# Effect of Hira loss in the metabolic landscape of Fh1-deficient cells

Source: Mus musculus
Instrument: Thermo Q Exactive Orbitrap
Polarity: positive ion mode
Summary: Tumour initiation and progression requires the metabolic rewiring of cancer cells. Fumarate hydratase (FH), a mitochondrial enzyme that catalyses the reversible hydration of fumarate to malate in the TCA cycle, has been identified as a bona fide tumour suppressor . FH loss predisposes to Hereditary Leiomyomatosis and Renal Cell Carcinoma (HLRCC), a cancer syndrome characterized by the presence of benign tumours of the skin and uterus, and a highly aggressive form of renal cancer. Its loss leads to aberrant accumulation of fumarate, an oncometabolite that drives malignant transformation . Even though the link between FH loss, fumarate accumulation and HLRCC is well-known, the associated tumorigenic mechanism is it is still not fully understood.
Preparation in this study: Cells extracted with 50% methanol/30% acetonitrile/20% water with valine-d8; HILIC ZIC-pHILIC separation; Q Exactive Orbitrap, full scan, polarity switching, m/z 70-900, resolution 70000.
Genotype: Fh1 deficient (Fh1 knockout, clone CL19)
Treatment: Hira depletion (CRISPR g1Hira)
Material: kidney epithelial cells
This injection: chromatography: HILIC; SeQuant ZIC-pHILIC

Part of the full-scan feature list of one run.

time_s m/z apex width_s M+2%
475 170.092 1.8e6 34 -
475 88.076 1.5e6 9 -
475 148.097 8.8e5 13 -
475 132.065 8.6e5 16 -
475 226.107 4.8e5 16 -
475 187.127 4.2e5 53 -
475 401.195 4.1e5 22 -
475 120.081 3.4e5 64 -
475 428.275 3.3e5 24 -
475 298.096 3.2e5 35 -
475 114.055 3.1e5 7 -
475 225.123 2.6e5 9 -
475 388.196 2.4e5 20 -
475 221.138 2.2e5 17 -
476 276.196 6.5e5 43 -
476 231.124 5.2e5 56 -
476 130.086 4.3e5 35 -
476 217.107 3.6e5 39 -
476 243.137 3.5e5 13 -
477 166.053 2.0e6 12 -
477 169.097 3.0e5 31 -
477 183.101 2.1e5 24 -
477 170.081 2.0e5 17 -
477 149.117 2.0e5 7 -
480 409.176 4.7e5 16 -
480 336.180 3.7e5 55 -
480 297.159 3.5e5 43 -
480 386.195 3.5e5 14 -
480 212.115 3.5e5 37 -
480 276.066 2.9e5 12 -
480 285.180 2.6e5 15 -
480 129.102 2.6e5 19 -
480 155.081 2.3e5 28 -
480 176.092 2.1e5 10 -
480 237.169 2.0e5 7 -
481 88.076 1.8e6 13 -
481 142.086 6.6e5 38 -
481 141.113 5.0e5 48 -
481 117.066 4.8e5 26 -
481 299.161 3.7e5 28 -
481 370.233 3.6e5 30 -
481 377.140 3.5e5 10 -
481 230.113 3.3e5 17 -
481 218.102 3.0e5 28 -
481 388.253 2.4e5 14 -
481 318.129 2.3e5 14 -
481 406.222 2.3e5 7 -
482 228.123 5.9e5 64 -
482 353.206 4.2e5 44 -
482 243.149 2.6e5 21 -
482 220.182 2.4e5 8 -
482 398.195 2.3e5 6 -
483 79.021 2.0e6 17 -
483 138.066 3.5e5 48 -
483 457.268 3.2e5 10 -
483 271.165 2.6e5 19 -
483 372.065 2.5e5 8 -
483 258.153 2.5e5 35 -
483 326.159 2.1e5 5 -
483 212.068 2.1e5 21 -
483 206.140 2.0e5 24 -
484 414.259 4.0e5 21 -
484 125.107 3.9e5 40 -
485 86.096 2.9e5 15 -
485 130.159 2.2e5 22 -
487 286.201 4.0e5 43 -
487 98.983 3.2e5 7 -
487 199.180 2.7e5 19 -
488 205.037 2.5e5 29 -
488 174.992 2.2e5 30 -
488 202.180 2.0e5 26 -
489 316.162 7.6e5 41 -
489 279.159 6.7e5 48 -
489 225.134 5.1e5 66 -
489 333.168 5.0e5 42 -
489 301.142 3.6e5 10 -
489 145.097 2.6e5 6 -
489 294.133 2.4e5 14 -
489 221.138 2.2e5 15 -
489 162.043 2.1e5 10 -
489 198.185 2.1e5 8 -
489 149.071 2.1e5 9 -
489 244.190 2.0e5 28 -
489 135.101 2.0e5 13 -
490 100.112 3.9e5 61 -
490 127.086 2.7e5 28 -
490 246.181 2.6e5 13 -
490 249.123 2.4e5 20 -
490 142.097 2.4e5 15 -
490 538.162 2.2e5 16 -
491 90.055 2.4e6 14 -
491 140.011 4.6e5 12 -
491 212.072 4.1e5 27 -
491 582.200 3.6e5 14 -
491 180.102 3.0e5 24 -
491 212.121 2.4e5 21 -
491 487.283 2.0e5 15 -
494 244.118 4.0e5 46 -
494 212.062 3.7e5 24 -
494 239.148 2.5e5 42 -
495 194.117 1.9e6 464 -
495 446.168 9.3e5 32 -
495 98.983 5.2e5 39 -
495 486.280 5.2e5 41 -
495 246.133 3.3e5 39 -
495 198.113 3.2e5 33 -
495 200.173 2.6e5 14 -
495 167.081 2.3e5 7 -
495 371.112 2.1e5 8 -
495 211.108 2.0e5 29 -
495 224.128 2.0e5 16 -
496 79.021 2.3e6 10 -
496 88.076 2.2e6 26 -
496 106.086 2.0e6 5 -
496 74.097 1.3e6 75 -
496 247.128 6.4e5 14 -
496 111.117 5.6e5 46 -
496 204.098 5.0e5 13 -
496 114.066 4.1e5 17 -
496 100.076 3.6e5 23 -
496 212.127 3.2e5 8 -
496 86.096 2.9e5 6 -
496 344.227 2.8e5 14 -
496 458.215 2.5e5 8 -
496 99.055 2.4e5 33 -
496 172.133 2.2e5 29 -
496 579.276 2.1e5 21 -
496 318.154 2.0e5 21 -
497 168.069 5.1e5 60 -
497 332.005 4.5e5 44 -
497 440.205 3.5e5 43 -
498 86.060 1.3e6 44 -
498 405.172 3.7e5 12 -
498 430.070 2.2e5 17 -
498 438.378 2.1e5 5 -
499 187.107 1.4e6 69 -
499 247.057 1.3e6 10 -
499 183.078 3.2e5 14 -
499 480.127 2.3e5 6 -
499 358.049 2.1e5 7 -
501 79.021 1.9e6 12 -
501 122.081 5.0e5 35 -
501 317.154 3.0e5 30 -
501 188.103 2.9e5 15 -
502 229.118 1.3e6 63 -
502 102.074 7.9e5 73 -
502 157.097 6.6e5 49 -
502 186.221 5.4e5 50 -
502 305.251 4.9e5 49 -
502 212.056 3.5e5 7 -
502 126.074 3.0e5 6 -
502 154.086 2.7e5 20 -
502 228.195 2.4e5 9 -
502 445.196 2.2e5 12 -
502 172.110 2.1e5 16 -
502 300.194 2.1e5 16 -
502 195.113 2.1e5 7 -
502 288.225 2.1e5 16 -
503 317.173 4.0e5 15 -
503 212.069 3.1e5 12 -
503 308.091 2.8e5 8 -
503 243.137 2.8e5 10 -
503 234.108 2.6e5 7 -
503 469.703 2.0e5 10 -
504 173.092 2.9e5 12 -
505 391.174 4.5e5 12 -
505 89.071 2.7e5 6 -
505 101.060 2.7e5 6 -
505 786.162 2.5e5 13 -
505 658.249 2.3e5 15 -
506 656.251 1.7e6 45 -
506 180.086 1.6e6 19 -
506 149.023 7.1e5 50 -
506 134.081 5.4e5 13 -
506 156.077 4.5e5 6 -
506 235.154 3.5e5 19 -
506 190.957 2.9e5 12 -
506 212.176 2.9e5 51 -
506 188.958 2.8e5 7 -
506 427.154 2.5e5 17 -
506 86.096 2.5e5 6 -
506 253.179 2.1e5 9 -
508 405.199 8.3e5 37 -
508 302.070 2.4e5 20 -
509 190.107 1.6e6 68 -
509 236.081 2.9e5 12 -
509 407.204 2.8e5 3 -
509 275.258 2.7e5 31 -
510 129.066 2.3e6 16 -
510 275.134 1.8e6 15 -
510 550.708 4.1e5 24 -
510 128.082 3.4e5 20 -
510 156.138 3.4e5 22 -
510 289.139 2.8e5 9 -
510 102.091 2.8e5 29 -
510 281.149 2.7e5 6 -
510 151.086 2.6e5 21 -
511 172.116 2.3e6 72 -
511 146.980 1.0e6 60 -
511 216.066 5.8e5 43 -
511 148.097 5.7e5 14 -
511 346.031 5.0e5 30 -
511 344.090 4.3e5 13 -
511 168.113 3.9e5 13 -
511 136.087 3.5e5 13 -
511 245.149 3.4e5 13 -
511 109.076 3.1e5 16 -
511 486.221 2.1e5 8 -
512 203.052 2.2e5 12 -
513 193.095 5.3e5 30 -
513 98.983 4.6e5 15 -
513 596.215 4.3e5 7 -
513 112.076 3.4e5 9 -
513 178.122 3.1e5 8 -
513 145.097 2.8e5 12 -
513 170.081 2.6e5 7 -
514 162.112 1.3e6 7 -
514 116.070 8.7e5 49 -
514 231.133 7.0e5 49 -
514 120.060 6.2e5 5 -
514 252.048 3.9e5 21 -
514 142.097 3.2e5 10 -
514 685.201 2.8e5 6 -
514 300.201 2.8e5 15 -
514 312.158 2.7e5 6 -
514 72.081 2.6e5 19 -
514 386.145 2.4e5 31 -
516 251.054 3.2e5 8 -
516 184.064 2.4e5 7 -
516 168.076 2.4e5 13 -
517 120.060 9.0e5 12 -
517 385.128 3.5e5 13 -
518 160.097 1.0e6 75 -
518 196.080 5.7e5 44 -
519 422.183 6.3e5 25 -
519 336.147 4.6e5 16 -
519 391.101 4.4e5 15 -
519 353.206 3.8e5 8 -
519 359.181 2.1e5 10 -
520 84.044 7.4e5 8 -
520 602.189 7.2e5 17 -
520 98.983 6.9e5 7 -
520 198.123 5.8e5 24 -
520 396.168 5.5e5 20 -
520 394.188 5.1e5 20 -
520 505.221 5.0e5 6 -
520 615.260 4.5e5 10 -
520 332.998 4.5e5 55 -
520 445.665 4.3e5 12 -
521 270.147 1.6e6 38 -
521 275.103 1.4e6 36 -
521 461.138 7.8e5 32 -
521 308.114 7.6e5 10 -
521 448.062 6.9e5 13 -
521 380.173 6.5e5 29 -
521 657.253 5.1e5 27 -
521 84.064 4.9e5 7 -
521 133.061 4.1e5 7 -
521 488.177 3.6e5 6 -
521 227.139 3.4e5 15 -
523 161.092 1.9e6 14 -
523 88.076 1.5e6 36 -
523 124.999 1.4e6 13 -
523 276.191 9.4e5 12 -
523 446.065 7.1e5 14 -
523 339.620 6.5e5 15 -
523 400.143 5.3e5 6 -
523 149.023 5.2e5 7 -
523 421.199 3.4e5 22 -
523 358.196 1.9e5 6 -
524 281.095 1.7e6 17 -
524 502.275 1.2e6 13 -
524 385.153 1.1e6 14 -
524 212.114 8.5e5 17 -
524 280.121 4.9e5 12 -
524 506.205 4.7e5 18 -
524 88.112 4.6e5 21 -
524 438.178 4.3e5 15 -
525 259.107 2.2e6 10 -
525 702.266 7.1e5 15 -
525 471.192 5.8e5 6 -
525 468.171 4.7e5 13 -
525 128.070 4.6e5 12 -
525 86.095 4.4e5 9 -
525 487.279 3.5e5 7 -
526 447.160 1.1e6 33 -
526 578.273 6.2e5 66 -
526 146.165 5.4e5 21 -
526 440.060 3.9e5 10 -
526 200.173 2.5e5 12 -
527 212.108 1.4e6 52 -
527 236.149 5.0e5 5 -
527 439.210 4.5e5 8 -
527 142.086 4.5e5 9 -
527 258.140 3.5e5 6 -
527 331.201 3.3e5 9 -
528 104.107 1.6e6 15 -
528 296.065 1.1e6 17 -
528 537.194 9.2e5 10 -
528 157.170 7.0e5 64 -
528 468.140 4.7e5 12 -
528 111.055 4.4e5 6 -
528 172.097 4.2e5 12 -
528 205.037 3.3e5 7 -
529 96.064 4.1e5 9 -
529 136.087 3.5e5 7 -
531 402.143 7.1e5 17 -
531 212.111 6.2e5 6 -
531 167.101 6.2e5 8 -
531 570.178 4.2e5 6 -
531 151.096 3.8e5 8 -
531 188.175 3.6e5 10 -
532 98.983 8.7e5 12 -
532 171.149 6.0e5 14 -
532 332.184 4.0e5 14 -
533 391.284 4.9e5 9 -
533 344.034 4.8e5 9 -
533 276.196 4.0e5 10 -
533 383.204 2.6e5 7 -
534 212.087 2.4e6 18 -
534 349.117 1.4e6 14 -
534 260.171 7.0e5 8 -
534 288.143 3.2e5 12 -
535 343.153 2.2e6 10 -
535 146.081 6.8e5 12 -
535 111.117 5.5e5 18 -
535 139.050 4.9e5 5 -
536 245.080 4.8e5 9 -
536 114.055 4.7e5 7 -
538 247.140 9.5e5 16 -
538 258.220 4.4e5 8 -
539 376.050 1.7e6 10 -
539 501.065 8.0e5 7 -
539 364.079 3.7e5 13 -
539 196.064 2.2e5 6 -
540 258.132 1.3e6 12 -
540 127.021 1.2e6 10 -
540 148.004 6.9e5 12 -
541 136.076 8.4e5 12 -
541 71.071 2.7e5 18 -
541 166.061 2.5e5 12 -
542 98.983 1.2e6 10 -
542 71.072 9.8e5 10 -
542 108.011 9.2e5 12 -
542 126.018 8.4e5 6 -
542 87.079 8.0e5 8 -
542 258.079 6.7e5 12 -
542 633.153 3.1e5 9 -
543 325.154 1.1e6 7 -
543 127.019 6.3e5 9 -
543 465.099 4.0e5 7 -
543 416.055 3.9e5 12 -
544 115.050 7.9e5 12 -
546 72.055 4.3e5 12 -
547 132.085 1.8e6 13 -
547 131.082 1.7e6 13 -
547 258.074 1.0e6 15 -
547 132.060 9.5e5 10 -
547 258.160 7.9e5 8 -
547 472.265 7.7e5 9 -
548 133.083 2.0e6 6 -
548 134.083 9.9e5 13 -
549 258.136 2.0e6 20 -
549 600.266 1.3e6 10 -
549 344.072 4.6e5 14 -
549 140.011 3.7e5 6 -
550 646.282 1.9e6 8 -
550 86.096 1.7e6 13 -
551 258.084 2.2e6 10 -
551 364.080 1.0e6 9 -
551 522.202 9.5e5 7 -
551 166.062 7.5e5 7 -
551 428.215 7.4e5 9 -
553 726.299 1.1e6 6 -
554 98.983 2.4e6 12 -
554 285.110 2.1e6 16 -
554 71.073 1.5e6 10 -
554 772.315 1.4e6 7 -
555 440.061 1.5e6 15 -
555 794.296 7.6e5 9 -
555 451.187 6.8e5 15 -
555 477.183 4.3e5 10 -
556 284.112 5.2e5 7 -
556 524.202 3.7e5 10 -
557 98.983 1.9e6 9 -
557 748.281 1.4e6 9 -
557 258.140 1.2e6 7 -
557 296.065 1.1e6 13 -
558 702.266 1.2e6 9 -
559 340.153 1.5e6 9 -
559 212.076 4.2e5 17 -
561 323.174 1.1e6 28 -
561 130.069 8.3e5 10 -
561 102.074 7.5e5 16 -
561 89.071 3.9e5 9 -
562 168.113 4.3e5 3 -
562 218.102 3.0e5 6 -
563 287.221 1.0e6 26 -
563 193.143 7.0e5 24 -
563 212.115 4.9e5 14 -
